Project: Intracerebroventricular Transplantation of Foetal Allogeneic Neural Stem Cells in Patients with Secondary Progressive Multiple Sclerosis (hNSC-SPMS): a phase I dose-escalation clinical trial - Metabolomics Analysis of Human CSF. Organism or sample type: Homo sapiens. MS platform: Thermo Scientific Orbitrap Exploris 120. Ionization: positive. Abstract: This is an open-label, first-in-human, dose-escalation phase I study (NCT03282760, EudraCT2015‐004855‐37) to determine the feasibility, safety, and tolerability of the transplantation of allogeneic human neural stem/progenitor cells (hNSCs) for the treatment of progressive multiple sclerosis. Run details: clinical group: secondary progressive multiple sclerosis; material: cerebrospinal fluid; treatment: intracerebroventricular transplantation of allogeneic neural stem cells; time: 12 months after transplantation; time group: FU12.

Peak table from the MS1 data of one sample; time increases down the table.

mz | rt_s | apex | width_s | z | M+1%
890.5135 | 109 | 4.6e5 | 1 | - | -
786.6893 | 109 | 4.4e5 | 1 | 1 | 44
834.8580 | 109 | 4.4e5 | 1 | - | -
890.5804 | 109 | 4.0e5 | 1 | - | -
786.7483 | 109 | 4.0e5 | 1 | 1 | 39
786.8660 | 109 | 3.9e5 | 1 | 1 | 25
954.1933 | 109 | 3.6e5 | 1 | - | -
890.4470 | 109 | 3.6e5 | 1 | - | -
954.9060 | 109 | 3.6e5 | 1 | 2 | 181
953.9785 | 109 | 3.6e5 | 1 | 1 | 85
834.9824 | 109 | 3.5e5 | 1 | - | -
890.3804 | 109 | 3.4e5 | 1 | - | -
787.0423 | 109 | 3.3e5 | 1 | - | -
786.6302 | 109 | 3.0e5 | 1 | - | -
954.1210 | 109 | 3.0e5 | 1 | - | -
956.4061 | 109 | 3.0e5 | 1 | - | -
786.9241 | 109 | 3.0e5 | 1 | - | -
834.9203 | 109 | 2.9e5 | 1 | - | -
834.7327 | 109 | 2.7e5 | 1 | - | -
835.6701 | 109 | 2.7e5 | 1 | 2 | 147
892.5124 | 109 | 2.6e5 | 1 | - | -
786.8069 | 109 | 2.5e5 | 1 | - | -
834.7948 | 109 | 2.4e5 | 1 | - | -
955.4776 | 109 | 2.3e5 | 1 | 1 | 62
955.5504 | 109 | 2.1e5 | 1 | 1 | 57
892.9138 | 109 | 2.1e5 | 1 | - | -
743.0398 | 109 | 2.1e5 | 1 | - | -
785.9837 | 109 | 2.1e5 | 1 | 1 | 78
953.7632 | 109 | 2.0e5 | 1 | 2 | 134
890.7137 | 109 | 2.0e5 | 1 | - | -
891.9142 | 109 | 1.9e5 | 1 | - | -
890.3140 | 109 | 1.9e5 | 1 | 3 | 208
953.9069 | 109 | 1.9e5 | 2 | - | -
836.2316 | 109 | 1.7e5 | 1 | 2 | 78
892.9789 | 109 | 1.4e5 | 1 | - | -
835.2306 | 109 | 1.3e5 | 1 | - | -
837.1705 | 109 | 1.3e5 | 1 | 1 | 48
830.3545 | 109 | 1.2e5 | 1 | - | -
955.7645 | 109 | 1.2e5 | 1 | - | -
956.6908 | 109 | 1.1e5 | 1 | - | -
890.1802 | 109 | 1.0e5 | 1 | - | -
892.3796 | 109 | 9.9e4 | 1 | 3 | 250
834.6702 | 109 | 8.4e4 | 1 | - | -
949.1917 | 109 | 8.4e4 | 2 | - | -
112.5197 | 109 | 6.5e4 | 6 | - | -
837.2924 | 109 | 6.5e4 | 1 | - | -
830.7305 | 109 | 5.4e4 | 2 | - | -
891.3131 | 109 | 2.6e5 | 1 | 3 | 204
892.6465 | 109 | 2.2e5 | 1 | - | -
90.0084 | 109 | 1.9e5 | 2 | - | -
957.6188 | 109 | 1.2e5 | 2 | - | -
951.1192 | 109 | 7.0e4 | 1 | - | -
114.0915 | 110 | 4.0e5 | 1 | - | -
132.0445 | 110 | 3.5e5 | 1 | - | -
265.1183 | 110 | 3.2e5 | 1 | - | -
164.1434 | 110 | 9.1e4 | 1 | - | -
107.0200 | 110 | 5.3e4 | 6 | - | -
197.1284 | 110 | 7.2e5 | 1 | - | -
459.2567 | 110 | 1.7e5 | 2 | - | -
737.7316 | 110 | 1.2e5 | 1 | - | -
737.6206 | 110 | 1.1e5 | 2 | 3 | 119
112.5193 | 110 | 7.9e4 | 4 | - | -
170.4693 | 110 | 7.1e4 | 4 | - | -
215.1253 | 110 | 3.6e5 | 1 | - | -
253.1409 | 110 | 1.3e5 | 2 | - | -
189.1485 | 110 | 1.2e5 | 1 | - | -
829.6969 | 110 | 1.1e5 | 1 | - | -
272.2301 | 110 | 7.6e4 | 14 | - | -
137.9876 | 110 | 5.4e4 | 1 | - | -
147.0309 | 110 | 5.2e4 | 6 | - | -
163.0390 | 110 | 4.8e5 | 1 | - | -
190.9793 | 110 | 4.0e5 | 8 | - | -
211.1304 | 110 | 3.7e5 | 2 | - | -
95.0606 | 110 | 2.9e5 | 4 | - | -
171.1379 | 110 | 2.5e5 | 2 | - | -
239.1754 | 110 | 1.3e5 | 2 | - | -
167.9634 | 110 | 6.9e4 | 6 | - | -
178.1590 | 110 | 6.5e4 | 1 | - | -
130.0500 | 110 | 6.0e4 | 12 | - | -
158.0812 | 110 | 6.0e4 | 2 | - | -
635.1474 | 110 | 4.8e4 | 1 | - | -
68.9935 | 111 | 1.7e5 | 15 | - | -
115.0755 | 111 | 1.2e5 | 2 | - | -
283.1877 | 111 | 1.2e5 | 2 | - | -
136.0619 | 111 | 7.5e4 | 9 | - | -
143.0340 | 111 | 7.3e4 | 8 | - | -
187.0964 | 111 | 5.9e4 | 8 | - | -
411.0937 | 111 | 5.6e4 | 9 | - | -
170.1176 | 111 | 5.3e4 | 7 | - | -
385.2198 | 111 | 5.1e5 | 1 | - | -
363.2378 | 111 | 4.1e5 | 1 | 1 | 18
269.1723 | 111 | 3.2e5 | 1 | - | -
127.0391 | 111 | 2.4e5 | 9 | - | -
156.1019 | 111 | 1.9e5 | 2 | - | -
102.0552 | 111 | 1.6e5 | 11 | - | -
99.0124 | 111 | 1.4e5 | 12 | - | -
169.0842 | 111 | 1.3e5 | 1 | - | -
124.0394 | 111 | 7.9e4 | 11 | - | -
158.9861 | 111 | 6.5e4 | 10 | - | -
225.0604 | 111 | 5.8e4 | 1 | - | -
